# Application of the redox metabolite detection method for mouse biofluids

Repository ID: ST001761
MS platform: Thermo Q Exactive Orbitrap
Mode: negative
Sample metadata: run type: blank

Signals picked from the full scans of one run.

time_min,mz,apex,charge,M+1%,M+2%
8.41,132.032,7.4e4,-,-,-
8.41,102.060,5.3e4,-,-,-
8.41,144.977,3.3e4,-,-,-
8.41,127.042,2.8e4,-,-,-
8.44,101.062,1.8e5,-,-,-
8.44,114.938,1.7e5,-,-,-
8.44,151.078,3.4e4,-,-,-
8.46,394.970,3.6e5,-,-,-
8.46,90.973,1.5e5,-,-,-
8.46,115.042,1.5e5,-,-,-
8.46,171.105,1.5e5,-,-,-
8.46,153.094,3.6e4,-,-,-
8.46,396.966,3.1e4,-,-,-
8.46,294.139,3.0e4,-,-,-
8.49,133.947,3.1e5,-,-,-
8.49,124.946,1.2e5,-,-,-
8.49,73.030,9.9e4,-,-,-
8.49,96.979,8.9e4,-,-,-
8.49,116.936,8.0e4,-,-,-
8.49,225.189,3.5e4,-,-,-
8.51,115.078,4.0e5,-,-,-
8.51,128.037,2.2e5,-,-,-
8.51,125.902,4.9e4,-,-,-
8.51,99.046,3.5e4,-,-,-
8.51,94.994,3.4e4,-,-,-
8.51,360.892,3.3e4,-,-,-
8.54,147.032,2.3e5,-,-,-
8.54,128.999,1.6e5,-,-,-
8.56,76.971,2.0e5,-,-,-
8.56,117.021,1.1e5,-,-,-
8.56,117.057,4.0e4,-,-,-
8.56,93.020,3.3e4,-,-,-
8.59,154.949,1.6e5,-,-,-
8.59,297.051,1.6e5,-,-,-
8.59,87.046,1.5e5,-,-,-
8.59,95.981,1.2e5,-,-,-
8.59,129.057,1.0e5,-,-,-
8.59,133.089,9.1e4,-,-,-
8.59,137.988,3.8e4,-,-,-
8.61,162.962,1.3e5,-,-,-
8.61,138.943,2.8e4,-,-,-
8.61,149.063,2.8e4,-,-,-
8.64,320.900,6.7e4,-,-,-
8.64,396.967,4.3e4,-,-,-
8.64,155.073,3.7e4,-,-,-
8.64,184.963,3.1e4,-,-,-
8.66,89.026,2.4e5,-,-,-
8.66,128.999,1.5e5,-,-,-
8.66,220.150,5.1e4,-,-,-
8.66,125.902,3.5e4,-,-,-
8.66,133.068,2.8e4,-,-,-
8.69,96.979,7.4e4,-,-,-
8.69,190.951,2.8e4,-,-,-
8.71,117.930,7.1e4,-,-,-
8.71,272.886,6.2e4,-,-,-
8.71,116.961,4.7e4,-,-,-
8.71,223.137,3.8e4,-,-,-
8.74,156.945,1.5e5,-,-,-
8.76,265.151,3.4e5,1,14,-
8.76,123.903,1.3e5,-,-,-
8.76,200.176,7.8e4,-,-,-
8.76,312.176,7.5e4,-,-,-
8.76,340.207,5.6e4,-,-,-
8.79,125.901,4.6e4,-,-,-
8.86,239.143,3.1e5,1,15,-
8.86,339.204,2.6e5,-,-,-
8.86,161.048,1.9e5,-,-,-
8.86,282.255,1.4e5,-,-,-
8.86,137.037,8.5e4,-,-,-
8.86,248.976,6.6e4,-,-,-
8.86,215.059,5.8e4,-,-,-
8.86,173.084,5.0e4,-,-,-
8.86,267.237,5.0e4,-,-,-
8.86,254.224,4.5e4,-,-,-
8.86,134.049,3.8e4,-,-,-
8.86,306.989,3.7e4,-,-,-
8.86,257.985,3.5e4,-,-,-
8.86,140.001,3.4e4,-,-,-
8.86,364.996,3.3e4,-,-,-
8.86,181.028,2.9e4,-,-,-
8.86,105.962,2.9e4,-,-,-
8.89,93.036,4.1e5,-,-,-
8.89,100.987,2.6e5,-,-,-
8.89,135.031,1.8e5,-,-,-
8.89,125.902,4.6e4,-,-,-
8.89,154.016,3.7e4,-,-,-
8.89,140.074,3.2e4,-,-,-
8.91,260.932,3.4e4,-,-,-
8.91,93.020,3.1e4,-,-,-
8.91,127.899,2.9e4,-,-,-
8.94,196.987,1.1e5,-,-,-
8.96,220.181,3.5e5,-,-,-
8.96,124.946,1.0e5,-,-,-
8.96,96.979,9.0e4,-,-,-
8.96,234.161,3.6e4,-,-,-
8.96,265.167,3.2e4,-,-,-
8.99,163.114,1.3e5,-,-,-
8.99,297.156,1.1e5,-,-,-
8.99,326.192,8.2e4,-,-,-
8.99,188.953,3.9e4,-,-,-
8.99,211.136,3.2e4,-,-,-
9.01,87.046,1.8e5,-,-,-
9.01,309.178,5.9e4,-,-,-
9.01,94.039,3.2e4,-,-,-
9.01,94.978,2.8e4,-,-,-
9.04,128.998,1.8e5,-,-,-
9.04,157.089,1.1e5,-,-,-
9.04,143.073,1.0e5,-,-,-
9.04,207.014,3.4e4,-,-,-
9.04,112.041,3.3e4,-,-,-
9.04,100.042,2.9e4,-,-,-
9.06,101.062,1.9e5,-,-,-
9.06,115.041,1.5e5,-,-,-
9.06,96.978,1.1e5,-,-,-
9.06,125.901,4.5e4,-,-,-
9.06,149.996,4.5e4,-,-,-
9.09,147.031,3.0e5,-,-,-
9.09,102.057,2.6e5,-,-,-
9.09,276.934,6.0e4,-,-,-
9.09,220.149,4.5e4,-,-,-
9.09,170.030,3.2e4,-,-,-
9.11,95.981,1.5e5,-,-,-
9.11,239.204,3.1e4,-,-,-
9.14,311.172,3.6e5,-,-,-
9.14,182.991,2.3e5,-,-,-
9.14,232.927,1.2e5,-,-,-
9.14,173.959,9.1e4,-,-,-
9.14,198.957,8.6e4,-,-,-
9.14,174.956,5.9e4,-,-,-
9.14,123.058,3.4e4,-,-,-
9.17,154.949,2.2e5,-,-,-
9.17,129.057,1.2e5,-,-,-
9.17,241.147,3.6e4,-,-,-
9.17,257.928,2.9e4,-,-,-
9.19,90.972,1.8e5,-,-,-
9.19,306.080,3.8e4,-,-,-
9.19,196.013,3.6e4,-,-,-
9.19,134.975,3.3e4,-,-,-
9.19,96.986,3.0e4,-,-,-
9.22,194.942,5.7e4,-,-,-
9.24,102.057,2.1e5,-,-,-
9.24,128.036,1.7e5,-,-,-
9.24,239.143,1.6e5,1,17,-
9.24,170.999,1.1e5,-,-,-
9.24,138.021,1.0e5,-,-,-
9.24,306.990,8.5e4,-,-,-
9.24,131.037,5.8e4,-,-,-
9.24,257.985,5.8e4,-,-,-
9.24,139.009,5.8e4,-,-,-
9.24,120.058,4.0e4,-,-,-
9.24,136.976,4.0e4,-,-,-
9.24,248.976,3.9e4,-,-,-
9.24,170.084,3.5e4,-,-,-
9.24,364.996,3.0e4,-,-,-
9.27,76.971,2.3e5,-,-,-
9.27,129.093,1.9e5,-,-,-
9.27,154.089,1.0e5,-,-,-
9.27,258.924,9.3e4,-,-,-
9.27,107.051,3.6e4,-,-,-
9.27,234.935,3.1e4,-,-,-
9.27,134.048,3.0e4,-,-,-
9.29,165.043,3.1e5,-,-,-
9.32,179.991,5.0e4,-,-,-
9.32,125.901,3.9e4,-,-,-
9.32,201.115,3.1e4,-,-,-
9.32,163.078,2.8e4,-,-,-
9.37,93.035,3.2e5,-,-,-
9.37,162.961,1.6e5,-,-,-
9.37,239.141,1.5e5,1,11,-
9.37,122.969,1.4e5,-,-,-
9.37,170.998,9.9e4,-,-,-
9.37,244.987,4.4e4,-,-,-
9.37,248.974,3.7e4,-,-,-
9.37,167.059,3.0e4,-,-,-
9.37,312.012,2.8e4,-,-,-
9.37,242.104,2.8e4,-,-,-
9.39,394.967,3.6e5,1,22,8
9.39,112.987,2.3e5,-,-,-
9.39,221.119,3.2e4,-,-,-
9.39,221.184,3.2e4,-,-,-
9.39,336.903,3.1e4,-,-,-
9.42,105.057,3.3e4,-,-,-
9.44,371.071,5.6e4,-,-,-
9.44,136.042,4.3e4,-,-,-
9.44,93.019,3.3e4,-,-,-
9.44,434.845,2.8e4,-,-,-
9.47,239.141,1.7e5,-,-,-
9.47,138.942,2.9e4,-,-,-
9.47,141.057,2.8e4,-,-,-
9.49,116.929,3.9e5,-,-,-
9.49,147.031,2.6e5,-,-,-
9.49,166.959,3.2e4,-,-,-
9.52,158.128,1.0e5,-,-,-
9.52,137.988,3.0e4,-,-,-
9.54,90.972,1.7e5,-,-,-
9.54,125.901,4.2e4,-,-,-
9.54,152.037,3.3e4,-,-,-
9.62,334.900,6.9e4,-,-,-
9.62,139.008,3.1e4,-,-,-
9.64,394.968,2.8e5,1,14,-
